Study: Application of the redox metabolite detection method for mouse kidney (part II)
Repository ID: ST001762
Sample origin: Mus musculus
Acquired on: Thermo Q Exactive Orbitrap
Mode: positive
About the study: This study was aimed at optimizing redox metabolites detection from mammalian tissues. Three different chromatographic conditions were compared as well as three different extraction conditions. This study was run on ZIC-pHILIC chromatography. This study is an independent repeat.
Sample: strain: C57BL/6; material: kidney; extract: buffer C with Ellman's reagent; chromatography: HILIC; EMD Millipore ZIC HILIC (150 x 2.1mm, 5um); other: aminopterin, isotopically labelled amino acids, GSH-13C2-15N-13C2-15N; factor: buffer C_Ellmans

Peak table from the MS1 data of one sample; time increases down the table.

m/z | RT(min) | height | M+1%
748.230 | 7.49 | 1.1e5 | -
305.170 | 7.49 | 9.8e4 | -
126.055 | 7.49 | 9.4e4 | -
157.122 | 7.49 | 8.1e4 | -
155.043 | 7.52 | 5.4e5 | -
291.105 | 7.52 | 4.4e5 | -
203.139 | 7.52 | 3.3e5 | -
211.105 | 7.52 | 2.9e5 | -
323.039 | 7.52 | 1.5e5 | -
116.081 | 7.52 | 9.4e4 | -
527.226 | 7.52 | 8.0e4 | -
147.044 | 7.54 | 4.5e5 | -
153.041 | 7.54 | 4.2e5 | -
174.085 | 7.54 | 2.4e5 | -
183.078 | 7.54 | 1.6e5 | -
191.105 | 7.54 | 1.3e5 | -
305.153 | 7.54 | 1.2e5 | -
274.076 | 7.54 | 8.4e4 | -
171.113 | 7.56 | 8.3e5 | -
158.096 | 7.56 | 2.1e5 | -
152.071 | 7.56 | 1.9e5 | -
145.099 | 7.56 | 1.8e5 | -
345.176 | 7.56 | 1.6e5 | -
182.073 | 7.56 | 1.4e5 | -
236.014 | 7.56 | 1.3e5 | -
415.042 | 7.56 | 1.0e5 | -
425.240 | 7.56 | 8.8e4 | -
121.065 | 7.56 | 8.0e4 | -
123.044 | 7.59 | 7.0e5 | -
307.065 | 7.59 | 2.9e5 | -
293.135 | 7.59 | 2.0e5 | -
527.561 | 7.59 | 1.2e5 | -
441.972 | 7.59 | 1.2e5 | -
126.091 | 7.59 | 1.2e5 | -
797.250 | 7.59 | 1.1e5 | -
385.117 | 7.59 | 1.1e5 | -
379.121 | 7.59 | 9.7e4 | -
182.091 | 7.59 | 9.5e4 | -
400.219 | 7.59 | 9.4e4 | -
587.314 | 7.59 | 8.8e4 | -
466.157 | 7.59 | 8.6e4 | -
279.031 | 7.59 | 8.6e4 | -
241.154 | 7.61 | 1.1e6 | 14
276.195 | 7.61 | 1.0e6 | -
334.186 | 7.61 | 7.3e5 | 20
118.123 | 7.61 | 7.2e5 | -
285.083 | 7.61 | 6.5e5 | 16
260.160 | 7.61 | 6.0e5 | -
302.160 | 7.61 | 5.3e5 | 14
557.102 | 7.61 | 4.4e5 | 32
420.197 | 7.61 | 4.2e5 | 26
402.169 | 7.61 | 4.0e5 | 31
175.058 | 7.61 | 3.7e5 | -
213.123 | 7.61 | 3.6e5 | -
210.089 | 7.61 | 3.2e5 | -
330.140 | 7.61 | 3.1e5 | -
291.118 | 7.61 | 2.6e5 | -
199.169 | 7.61 | 1.6e5 | -
258.133 | 7.61 | 1.4e5 | -
424.151 | 7.61 | 1.4e5 | -
214.180 | 7.61 | 1.3e5 | -
232.091 | 7.61 | 1.1e5 | -
184.085 | 7.61 | 1.0e5 | -
340.268 | 7.61 | 8.6e4 | -
259.165 | 7.61 | 8.6e4 | -
214.118 | 7.64 | 9.5e5 | -
218.113 | 7.64 | 6.7e5 | -
213.098 | 7.64 | 4.3e5 | -
233.149 | 7.64 | 2.4e5 | -
262.122 | 7.64 | 2.2e5 | -
134.081 | 7.64 | 1.8e5 | -
376.007 | 7.64 | 1.6e5 | -
267.137 | 7.64 | 1.5e5 | -
230.113 | 7.64 | 1.0e5 | -
186.160 | 7.64 | 8.4e4 | -
331.161 | 7.66 | 3.4e5 | -
435.965 | 7.66 | 1.5e5 | -
260.124 | 7.66 | 1.1e5 | -
146.045 | 7.66 | 9.1e4 | -
383.192 | 7.66 | 8.1e4 | -
314.182 | 7.69 | 8.8e5 | 17
214.032 | 7.69 | 2.3e5 | -
144.078 | 7.69 | 1.1e5 | -
318.155 | 7.69 | 1.1e5 | -
174.149 | 7.69 | 1.0e5 | -
191.066 | 7.69 | 9.3e4 | -
228.021 | 7.69 | 8.3e4 | -
276.144 | 7.71 | 6.5e5 | -
230.102 | 7.71 | 5.5e5 | -
122.081 | 7.71 | 3.6e5 | -
159.117 | 7.71 | 3.4e5 | -
339.264 | 7.71 | 3.2e5 | -
162.096 | 7.71 | 2.7e5 | -
243.145 | 7.71 | 2.3e5 | -
422.088 | 7.71 | 1.9e5 | -
201.087 | 7.71 | 9.2e4 | -
242.114 | 7.74 | 4.3e5 | -
189.087 | 7.74 | 3.8e5 | -
790.336 | 7.74 | 1.3e5 | -
142.050 | 7.74 | 1.1e5 | -
275.124 | 7.74 | 8.4e4 | -
132.102 | 7.76 | 1.1e6 | -
190.143 | 7.76 | 3.7e5 | -
115.087 | 7.76 | 8.7e4 | -
421.084 | 7.79 | 1.2e6 | -
144.065 | 7.79 | 1.0e6 | -
419.990 | 7.79 | 7.3e5 | -
418.156 | 7.79 | 5.9e5 | -
231.170 | 7.79 | 5.6e5 | -
242.065 | 7.79 | 4.8e5 | -
260.074 | 7.79 | 4.5e5 | -
262.128 | 7.79 | 4.1e5 | -
795.009 | 7.79 | 4.0e5 | -
697.209 | 7.79 | 3.0e5 | -
406.182 | 7.79 | 2.3e5 | -
412.182 | 7.79 | 2.1e5 | -
235.128 | 7.79 | 2.1e5 | -
209.003 | 7.79 | 2.0e5 | -
402.144 | 7.79 | 1.6e5 | -
773.028 | 7.81 | 1.3e6 | 38
85.028 | 7.81 | 2.5e5 | -
343.197 | 7.81 | 2.5e5 | -
358.016 | 7.81 | 2.5e5 | -
303.154 | 7.81 | 1.9e5 | -
548.166 | 7.81 | 1.8e5 | -
588.018 | 7.81 | 1.6e5 | -
406.121 | 7.84 | 1.9e5 | -
238.092 | 7.86 | 2.3e5 | -
260.196 | 7.86 | 2.2e5 | -
248.124 | 7.88 | 1.0e6 | -
220.081 | 7.88 | 9.3e5 | -
173.092 | 7.88 | 8.8e5 | -
379.025 | 7.88 | 5.7e5 | -
103.039 | 7.88 | 4.3e5 | -
260.149 | 7.88 | 4.1e5 | -
102.091 | 7.91 | 7.6e5 | -
232.042 | 7.91 | 4.9e5 | -
100.112 | 7.91 | 4.8e5 | -
231.133 | 7.91 | 4.0e5 | -
252.089 | 7.91 | 2.5e5 | -
243.108 | 7.91 | 2.4e5 | -
169.035 | 7.93 | 4.2e5 | -
288.144 | 7.93 | 3.1e5 | -
209.077 | 7.93 | 2.5e5 | -
75.100 | 7.96 | 4.3e5 | -
405.570 | 7.96 | 3.3e5 | -
383.094 | 7.96 | 3.0e5 | -
160.141 | 7.98 | 9.3e5 | -
161.130 | 7.98 | 8.0e5 | -
420.319 | 7.98 | 3.8e5 | -
161.832 | 7.98 | 2.8e5 | -
160.126 | 8.01 | 1.2e6 | -
332.170 | 8.01 | 7.9e5 | -
737.987 | 8.01 | 3.8e5 | -
376.196 | 8.01 | 3.1e5 | -
295.165 | 8.01 | 2.1e5 | -
314.207 | 8.03 | 6.7e5 | -
317.170 | 8.03 | 2.9e5 | -
334.197 | 8.03 | 2.8e5 | -
319.150 | 8.03 | 2.7e5 | -
716.006 | 8.03 | 2.3e5 | -
289.139 | 8.05 | 1.3e6 | -
259.129 | 8.05 | 1.3e6 | -
246.144 | 8.05 | 1.2e6 | -
319.022 | 8.05 | 6.1e5 | -
112.076 | 8.05 | 3.7e5 | -
172.133 | 8.05 | 3.5e5 | -
120.011 | 8.05 | 2.9e5 | -
302.135 | 8.05 | 2.6e5 | -
270.108 | 8.05 | 2.6e5 | -
70.065 | 8.05 | 2.1e5 | -
362.138 | 8.05 | 1.8e5 | -
229.957 | 8.08 | 7.3e5 | -
680.967 | 8.08 | 6.2e5 | 25
314.171 | 8.08 | 5.4e5 | -
659.988 | 8.08 | 3.5e5 | -
421.335 | 8.08 | 2.8e5 | -
102.128 | 8.08 | 2.4e5 | -
70.776 | 8.08 | 1.9e5 | -
239.139 | 8.10 | 7.6e5 | -
272.999 | 8.10 | 6.9e5 | -
334.139 | 8.10 | 6.8e5 | 22
277.175 | 8.10 | 5.3e5 | -
364.063 | 8.10 | 4.3e5 | -
289.150 | 8.10 | 2.8e5 | -
322.997 | 8.10 | 2.8e5 | -
211.947 | 8.10 | 2.0e5 | -
79.750 | 8.10 | 1.8e5 | -
269.039 | 8.13 | 1.3e6 | -
120.011 | 8.13 | 4.7e5 | -
364.153 | 8.13 | 3.4e5 | -
397.979 | 8.13 | 3.0e5 | -
285.013 | 8.13 | 2.8e5 | -
346.161 | 8.13 | 2.8e5 | -
70.777 | 8.13 | 2.3e5 | -
241.154 | 8.13 | 1.5e5 | -
417.235 | 8.13 | 1.4e5 | -
658.985 | 8.15 | 1.0e6 | -
365.143 | 8.15 | 7.4e5 | 21
319.024 | 8.15 | 7.2e5 | -
323.012 | 8.15 | 6.3e5 | -
303.118 | 8.15 | 5.8e5 | -
274.187 | 8.15 | 5.4e5 | -
119.085 | 8.15 | 5.2e5 | -
203.102 | 8.15 | 5.2e5 | -
792.590 | 8.15 | 3.0e5 | -
358.958 | 8.15 | 2.6e5 | -
368.425 | 8.15 | 2.5e5 | -
488.395 | 8.15 | 2.5e5 | -
334.160 | 8.15 | 2.2e5 | -
294.108 | 8.15 | 1.8e5 | -
353.120 | 8.15 | 1.6e5 | -
318.989 | 8.18 | 7.2e5 | -
276.155 | 8.18 | 4.9e5 | -
565.056 | 8.18 | 4.6e5 | -
292.115 | 8.18 | 3.1e5 | -
544.457 | 8.18 | 2.9e5 | -
127.050 | 8.18 | 2.8e5 | -
302.087 | 8.18 | 2.7e5 | -
603.217 | 8.18 | 2.0e5 | -
303.155 | 8.18 | 2.0e5 | -
213.123 | 8.18 | 1.3e5 | -
758.569 | 8.18 | 1.1e5 | -
163.079 | 8.18 | 1.1e5 | -
221.111 | 8.18 | 1.1e5 | -
147.076 | 8.18 | 9.6e4 | -
807.571 | 8.18 | 8.7e4 | -
388.153 | 8.20 | 7.5e5 | 23
318.166 | 8.20 | 5.6e5 | -
344.090 | 8.20 | 5.0e5 | -
260.124 | 8.20 | 4.5e5 | -
391.284 | 8.20 | 3.1e5 | -
734.569 | 8.20 | 3.1e5 | -
277.199 | 8.20 | 2.3e5 | -
260.149 | 8.20 | 1.7e5 | -
381.117 | 8.20 | 1.6e5 | -
319.159 | 8.20 | 1.2e5 | -
195.977 | 8.20 | 1.2e5 | -
572.488 | 8.20 | 1.1e5 | -
374.165 | 8.20 | 9.2e4 | -
226.180 | 8.20 | 9.1e4 | -
375.223 | 8.20 | 8.5e4 | -
323.096 | 8.20 | 8.1e4 | -
334.186 | 8.22 | 1.2e6 | 20
203.139 | 8.22 | 1.2e6 | 14
284.124 | 8.22 | 5.8e5 | -
119.085 | 8.22 | 4.2e5 | -
131.081 | 8.22 | 3.8e5 | -
565.999 | 8.22 | 3.3e5 | -
228.196 | 8.22 | 3.2e5 | -
406.120 | 8.22 | 3.0e5 | -
388.173 | 8.22 | 2.5e5 | -
204.098 | 8.22 | 2.4e5 | -
553.262 | 8.22 | 2.4e5 | -
379.238 | 8.22 | 2.4e5 | -
168.077 | 8.22 | 2.0e5 | -
163.075 | 8.22 | 1.4e5 | -
450.190 | 8.22 | 1.4e5 | -
315.211 | 8.22 | 1.3e5 | -
333.334 | 8.22 | 1.2e5 | -
760.584 | 8.22 | 1.2e5 | -
272.133 | 8.22 | 1.0e5 | -
325.143 | 8.22 | 1.0e5 | -
343.107 | 8.25 | 1.3e6 | 18
350.138 | 8.25 | 1.0e6 | 17
245.113 | 8.25 | 4.7e5 | -
209.077 | 8.25 | 3.0e5 | -
410.135 | 8.25 | 2.3e5 | -
225.071 | 8.25 | 2.2e5 | -
327.166 | 8.25 | 2.1e5 | -
364.198 | 8.25 | 1.6e5 | -
105.074 | 8.25 | 1.5e5 | -
240.036 | 8.25 | 1.4e5 | -
359.193 | 8.25 | 1.2e5 | -
207.159 | 8.25 | 1.1e5 | -
356.181 | 8.25 | 1.1e5 | -
257.113 | 8.25 | 9.6e4 | -
258.144 | 8.25 | 8.4e4 | -
227.114 | 8.27 | 1.3e6 | 12
275.123 | 8.27 | 1.1e6 | 17
174.040 | 8.27 | 8.3e5 | -
386.167 | 8.27 | 4.8e5 | -
246.181 | 8.27 | 4.5e5 | -
362.969 | 8.27 | 4.2e5 | -
320.181 | 8.27 | 2.5e5 | -
521.013 | 8.27 | 2.4e5 | -
234.108 | 8.27 | 2.2e5 | -
410.166 | 8.27 | 1.2e5 | -
469.229 | 8.27 | 1.2e5 | -
428.037 | 8.27 | 1.1e5 | -
341.145 | 8.27 | 1.1e5 | -
329.182 | 8.27 | 1.0e5 | -
156.029 | 8.27 | 9.8e4 | -
375.187 | 8.27 | 9.7e4 | -
330.166 | 8.27 | 9.0e4 | -
596.077 | 8.30 | 6.9e5 | 22
305.134 | 8.30 | 4.3e5 | -
347.181 | 8.30 | 2.3e5 | -
300.165 | 8.30 | 2.0e5 | -
297.105 | 8.30 | 1.7e5 | -
165.076 | 8.30 | 1.5e5 | -
328.011 | 8.30 | 1.2e5 | -
255.108 | 8.30 | 1.1e5 | -
448.363 | 8.30 | 1.1e5 | -
150.112 | 8.30 | 9.0e4 | -
396.120 | 8.32 | 6.9e5 | 20
666.132 | 8.32 | 3.2e5 | 24
270.119 | 8.32 | 2.4e5 | -
332.075 | 8.32 | 2.3e5 | -
327.116 | 8.32 | 2.0e5 | -
332.118 | 8.32 | 1.7e5 | -
350.192 | 8.32 | 1.6e5 | -
228.144 | 8.32 | 1.5e5 | -
188.092 | 8.32 | 1.5e5 | -
387.019 | 8.32 | 1.5e5 | -
263.160 | 8.32 | 1.5e5 | -
129.055 | 8.32 | 1.4e5 | -
412.094 | 8.32 | 1.3e5 | -
200.113 | 8.32 | 1.0e5 | -
147.065 | 8.32 | 1.0e5 | -
419.991 | 8.32 | 1.0e5 | -
287.060 | 8.32 | 9.5e4 | -
372.119 | 8.32 | 9.2e4 | -
203.015 | 8.32 | 8.7e4 | -
191.111 | 8.32 | 8.5e4 | -
330.129 | 8.32 | 8.4e4 | -
274.139 | 8.32 | 8.3e4 | -
183.086 | 8.35 | 8.2e5 | -
309.042 | 8.35 | 5.9e5 | -
100.076 | 8.35 | 5.5e5 | -
277.089 | 8.35 | 5.1e5 | -
237.108 | 8.35 | 4.9e5 | -
87.044 | 8.35 | 2.8e5 | -
304.086 | 8.35 | 2.3e5 | -
308.045 | 8.35 | 2.1e5 | -
406.037 | 8.35 | 1.6e5 | -
464.373 | 8.35 | 1.3e5 | -
293.063 | 8.35 | 1.1e5 | -
618.058 | 8.35 | 8.8e4 | -
193.054 | 8.35 | 8.4e4 | -
361.171 | 8.37 | 8.9e5 | 13
178.107 | 8.37 | 4.3e5 | -
146.980 | 8.37 | 3.5e5 | -
312.116 | 8.37 | 3.3e5 | -
407.269 | 8.37 | 1.7e5 | -
364.186 | 8.37 | 1.6e5 | -
357.213 | 8.37 | 1.6e5 | -
395.133 | 8.37 | 1.4e5 | -
117.066 | 8.37 | 1.2e5 | -
172.097 | 8.37 | 1.0e5 | -
328.090 | 8.37 | 9.0e4 | -
313.151 | 8.40 | 3.4e5 | -
221.042 | 8.40 | 3.1e5 | -
192.087 | 8.40 | 2.1e5 | -
226.128 | 8.40 | 1.4e5 | -
365.089 | 8.40 | 1.0e5 | -
243.145 | 8.42 | 5.5e5 | -
290.134 | 8.45 | 9.0e5 | 13
322.106 | 8.45 | 8.4e5 | 12
429.208 | 8.45 | 1.2e5 | -
352.117 | 8.45 | 1.1e5 | -
406.132 | 8.47 | 1.3e6 | 16
384.150 | 8.47 | 3.3e5 | -
229.129 | 8.47 | 2.3e5 | -
422.106 | 8.47 | 1.9e5 | -
313.136 | 8.47 | 1.7e5 | -
288.155 | 8.47 | 1.6e5 | -
411.222 | 8.47 | 1.5e5 | -
348.176 | 8.47 | 1.2e5 | -
240.084 | 8.47 | 1.0e5 | -
619.163 | 8.47 | 9.0e4 | -
265.127 | 8.47 | 8.3e4 | -
139.112 | 8.47 | 8.1e4 | -
194.117 | 8.50 | 7.5e5 | -
144.982 | 8.50 | 7.4e5 | -
400.133 | 8.50 | 4.2e5 | -
233.063 | 8.50 | 3.6e5 | -
378.150 | 8.50 | 3.4e5 | 21
212.102 | 8.50 | 3.1e5 | -
393.117 | 8.50 | 2.6e5 | -
274.092 | 8.50 | 2.5e5 | -
246.097 | 8.50 | 2.1e5 | -
218.102 | 8.50 | 2.0e5 | -
114.055 | 8.50 | 1.8e5 | -
314.084 | 8.50 | 1.7e5 | -
130.123 | 8.50 | 1.4e5 | -
324.095 | 8.50 | 1.3e5 | -
351.176 | 8.50 | 1.1e5 | -
129.139 | 8.50 | 1.0e5 | -
392.121 | 8.50 | 9.3e4 | -
258.118 | 8.50 | 8.9e4 | -
223.081 | 8.50 | 8.7e4 | -
200.092 | 8.50 | 7.8e4 | -
389.239 | 8.52 | 1.2e6 | 18
146.165 | 8.52 | 1.2e6 | 8
308.121 | 8.52 | 6.1e5 | -
263.111 | 8.52 | 5.0e5 | -
261.181 | 8.52 | 3.4e5 | -
425.239 | 8.52 | 3.2e5 | 31
275.135 | 8.52 | 2.6e5 | -
